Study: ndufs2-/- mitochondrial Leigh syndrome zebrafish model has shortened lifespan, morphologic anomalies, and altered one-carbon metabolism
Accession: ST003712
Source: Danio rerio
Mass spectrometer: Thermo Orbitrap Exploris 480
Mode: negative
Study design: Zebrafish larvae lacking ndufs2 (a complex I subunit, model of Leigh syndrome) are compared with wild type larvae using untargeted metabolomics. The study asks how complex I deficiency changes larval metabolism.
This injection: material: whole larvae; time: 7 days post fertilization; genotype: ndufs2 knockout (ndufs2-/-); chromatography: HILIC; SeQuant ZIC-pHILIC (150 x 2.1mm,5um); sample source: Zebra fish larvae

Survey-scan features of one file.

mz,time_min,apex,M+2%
115.004,8.65,1.1e6,-
363.034,8.65,6.7e5,-
316.035,8.65,4.0e5,-
373.030,8.65,4.0e5,-
241.961,8.65,3.1e5,-
226.777,8.65,3.1e5,-
280.000,8.65,2.9e5,-
221.067,8.65,2.1e5,-
267.234,8.65,2.0e5,-
407.059,8.65,1.9e5,-
219.979,8.67,1.8e6,-
593.079,8.67,1.4e6,-
112.041,8.67,8.6e5,-
210.025,8.67,8.1e5,-
804.116,8.67,5.0e5,-
191.057,8.67,3.7e5,-
152.996,8.67,2.6e5,-
285.272,8.67,2.5e5,-
1152.180,8.67,2.3e5,-
409.044,8.67,2.0e5,-
386.081,8.67,1.4e5,-
129.020,8.70,2.1e6,-
562.085,8.70,1.8e6,-
654.084,8.70,1.7e6,-
773.121,8.70,1.5e6,-
200.948,8.70,1.5e6,-
443.047,8.70,1.4e6,-
865.120,8.70,1.4e6,-
298.025,8.70,1.3e6,-
984.157,8.70,1.3e6,-
422.062,8.70,1.2e6,-
385.077,8.70,1.2e6,-
1019.166,8.70,9.3e5,-
311.978,8.70,7.4e5,-
614.091,8.70,7.1e5,-
913.648,8.70,6.6e5,-
1195.194,8.70,5.4e5,-
604.132,8.70,5.4e5,-
808.130,8.70,4.4e5,-
1089.676,8.70,4.3e5,-
